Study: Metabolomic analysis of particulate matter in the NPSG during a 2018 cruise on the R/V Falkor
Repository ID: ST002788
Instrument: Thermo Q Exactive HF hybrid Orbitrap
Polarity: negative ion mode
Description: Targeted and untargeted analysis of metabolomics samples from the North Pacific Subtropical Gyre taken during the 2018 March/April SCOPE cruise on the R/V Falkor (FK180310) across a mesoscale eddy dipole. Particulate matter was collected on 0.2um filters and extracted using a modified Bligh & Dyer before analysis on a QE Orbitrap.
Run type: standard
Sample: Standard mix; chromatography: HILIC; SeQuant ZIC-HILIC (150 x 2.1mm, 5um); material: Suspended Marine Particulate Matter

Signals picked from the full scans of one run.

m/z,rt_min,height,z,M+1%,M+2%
61.002,16.35,6.8e5,-,-,-
101.023,16.37,1.8e6,-,-,-
65.013,16.38,7.0e5,-,-,-
60.983,16.49,9.9e5,-,-,-
106.040,16.52,6.5e6,-,-,-
61.000,16.56,9.7e5,-,-,-
94.979,16.65,1.8e6,-,-,-
134.981,16.65,1.4e6,-,-,-
133.984,16.67,1.3e6,-,-,-
190.974,16.82,1.1e6,-,-,-
134.981,16.85,1.3e6,-,-,-
61.017,16.90,8.4e5,-,-,-
60.983,16.91,9.3e5,-,-,-
60.983,16.93,1.1e6,-,-,-
60.967,16.94,7.6e5,-,-,-
94.979,16.96,1.6e6,-,-,-
106.040,16.99,6.9e6,-,-,-
107.035,16.99,2.4e6,-,-,-
83.024,16.99,2.4e6,-,-,-
109.040,16.99,2.3e6,1,5,-
145.051,16.99,1.1e6,-,-,-
68.013,16.99,1.0e6,-,-,-
65.013,16.99,8.8e5,-,-,-
136.051,16.99,7.9e5,-,-,-
92.024,16.99,7.9e5,-,-,-
148.051,16.99,6.7e5,-,-,-
105.045,16.99,6.7e5,-,-,-
134.035,16.99,6.3e5,-,-,-
120.056,16.99,6.1e5,-,-,-
82.029,16.99,6.1e5,-,-,-
122.035,16.99,6.1e5,-,-,-
94.979,17.08,1.8e6,-,-,-
134.981,17.15,1.5e6,-,-,-
101.023,17.21,2.0e6,1,4,-
60.983,17.23,9.2e5,-,-,-
76.990,17.27,2.0e6,-,-,-
133.984,17.51,1.2e6,-,-,-
60.008,17.53,1.3e6,-,-,-
60.869,17.56,6.0e5,-,-,-
94.979,17.62,1.6e6,-,-,-
92.024,17.64,6.3e5,-,-,-
101.023,17.65,1.6e6,-,-,-
75.993,17.70,1.7e6,-,-,-
61.001,17.71,1.0e6,-,-,-
109.040,17.73,2.1e6,-,-,-
60.983,17.73,1.0e6,-,-,-
148.051,17.73,8.1e5,-,-,-
105.045,17.73,6.8e5,-,-,-
122.035,17.73,6.6e5,-,-,-
163.062,17.73,6.4e5,-,-,-
131.035,17.73,6.2e5,-,-,-
134.035,17.80,6.6e5,-,-,-
94.979,17.86,1.7e6,-,-,-
101.023,17.89,1.6e6,-,-,-
76.990,17.98,1.9e6,-,-,-
133.984,18.09,1.2e6,-,-,-
60.983,18.09,1.1e6,-,-,-
101.023,18.12,1.6e6,-,-,-
61.001,18.18,1.2e6,-,-,-
60.870,18.30,6.0e5,-,-,-
122.035,18.41,7.0e5,-,-,-
94.979,18.42,1.6e6,-,-,-
101.023,18.50,1.6e6,-,-,-
60.870,18.54,6.3e5,-,-,-
60.008,18.57,1.4e6,-,-,-
60.983,18.59,1.0e6,-,-,-
134.981,18.63,1.3e6,-,-,-
134.981,18.71,1.3e6,-,-,-
94.979,18.72,1.5e6,-,-,-
156.012,18.74,1.6e6,-,-,-
101.023,18.74,1.5e6,1,6,-
133.984,18.77,1.1e6,1,10,-
107.035,18.78,2.5e6,-,-,-
131.035,18.78,6.9e5,-,-,-
83.024,18.87,2.9e6,-,-,-
68.013,18.87,1.4e6,-,-,-
65.013,18.87,1.1e6,-,-,-
66.009,18.87,1.0e6,-,-,-
92.024,18.87,9.7e5,-,-,-
82.029,18.87,9.3e5,-,-,-
65.997,18.87,6.4e5,-,-,-
61.017,18.87,6.3e5,-,-,-
107.024,18.87,6.3e5,-,-,-
101.023,18.90,1.4e6,-,-,-
60.983,18.94,9.0e5,-,-,-
83.024,19.06,2.0e6,-,-,-
60.967,19.10,7.3e5,-,-,-
61.017,19.12,6.1e5,-,-,-
134.981,19.13,1.2e6,-,-,-
130.040,19.13,6.0e5,-,-,-
94.979,19.24,1.4e6,-,-,-
101.023,19.25,1.4e6,-,-,-
76.990,19.31,1.8e6,-,-,-
60.983,19.33,1.0e6,-,-,-
101.023,19.55,1.5e6,-,-,-
94.979,19.55,1.4e6,-,-,-
61.001,19.58,1.1e6,-,-,-
83.024,19.63,2.9e6,-,-,-
66.009,19.63,7.9e5,-,-,-
120.056,19.63,7.5e5,-,-,-
76.990,19.66,1.9e6,-,-,-
60.983,19.69,1.1e6,-,-,-
134.981,19.72,1.2e6,-,-,-
60.967,19.72,6.8e5,-,-,-
61.017,19.74,6.2e5,-,-,-
60.983,19.78,8.0e5,-,-,-
94.979,19.81,1.4e6,-,-,-
94.979,19.89,1.5e6,-,-,-
65.013,19.89,1.1e6,-,-,-
66.009,19.89,8.5e5,-,-,-
81.045,19.89,7.1e5,-,-,-
101.023,19.92,1.4e6,-,-,-
60.983,19.96,9.5e5,-,-,-
107.035,20.01,3.0e6,1,5,-
109.040,20.01,2.9e6,-,-,-
132.056,20.01,1.5e6,-,-,-
122.035,20.01,8.8e5,-,-,-
131.035,20.01,7.7e5,-,-,-
121.051,20.01,7.2e5,-,-,-
134.981,20.18,1.1e6,-,-,-
60.983,20.24,9.6e5,-,-,-
109.040,20.25,2.8e6,-,-,-
83.024,20.25,2.7e6,-,-,-
68.013,20.25,1.1e6,-,-,-
92.024,20.25,9.4e5,-,-,-
82.029,20.25,8.7e5,-,-,-
134.035,20.25,7.2e5,-,-,-
107.024,20.25,6.7e5,-,-,-
66.009,20.25,6.5e5,-,-,-
60.983,20.37,8.0e5,-,-,-
101.023,20.43,1.4e6,-,-,-
122.035,20.45,6.0e5,-,-,-
60.870,20.57,6.4e5,-,-,-
60.983,20.61,9.6e5,-,-,-
60.967,20.66,7.4e5,-,-,-
61.017,20.68,7.4e5,-,-,-
133.984,20.74,1.0e6,-,-,-
60.967,20.74,6.5e5,-,-,-
109.040,20.75,2.6e6,-,-,-
94.979,20.77,1.4e6,-,-,-
61.001,20.80,9.6e5,-,-,-
60.008,20.86,1.2e6,-,-,-
60.983,20.86,1.0e6,-,-,-
101.023,20.92,1.6e6,-,-,-
109.040,20.93,2.8e6,-,-,-
76.990,21.01,1.9e6,-,-,-
61.001,21.18,9.9e5,-,-,-
60.983,21.18,8.8e5,-,-,-
106.040,21.19,7.7e6,-,-,-
109.040,21.19,2.9e6,1,8,-
68.013,21.19,1.4e6,-,-,-
65.013,21.19,9.6e5,-,-,-
163.062,21.19,7.3e5,-,-,-
105.045,21.19,6.9e5,-,-,-
131.035,21.19,6.6e5,-,-,-
65.997,21.19,6.4e5,-,-,-
132.056,21.28,1.6e6,-,-,-
121.051,21.28,7.1e5,-,-,-
148.961,21.31,1.1e6,-,-,-
94.979,21.34,1.3e6,-,-,-
134.981,21.34,1.1e6,-,-,-
61.001,21.34,8.3e5,-,-,-
90.970,21.36,3.5e6,-,-,-
131.035,21.43,6.9e5,-,-,-
118.040,21.43,6.5e5,-,-,-
60.008,21.46,1.2e6,-,-,-
145.051,21.48,1.4e6,-,-,-
148.051,21.48,1.2e6,1,6,-
60.983,21.48,9.0e5,-,-,-
150.066,21.48,6.2e5,-,-,-
140.965,21.49,2.4e6,1,13,-
100.984,21.49,1.6e6,-,-,-
180.957,21.49,1.5e6,1,12,-
172.976,21.49,7.4e5,-,-,-
156.942,21.49,7.2e5,-,-,-
81.045,21.49,6.5e5,-,-,-
162.959,21.51,6.0e5,-,-,-
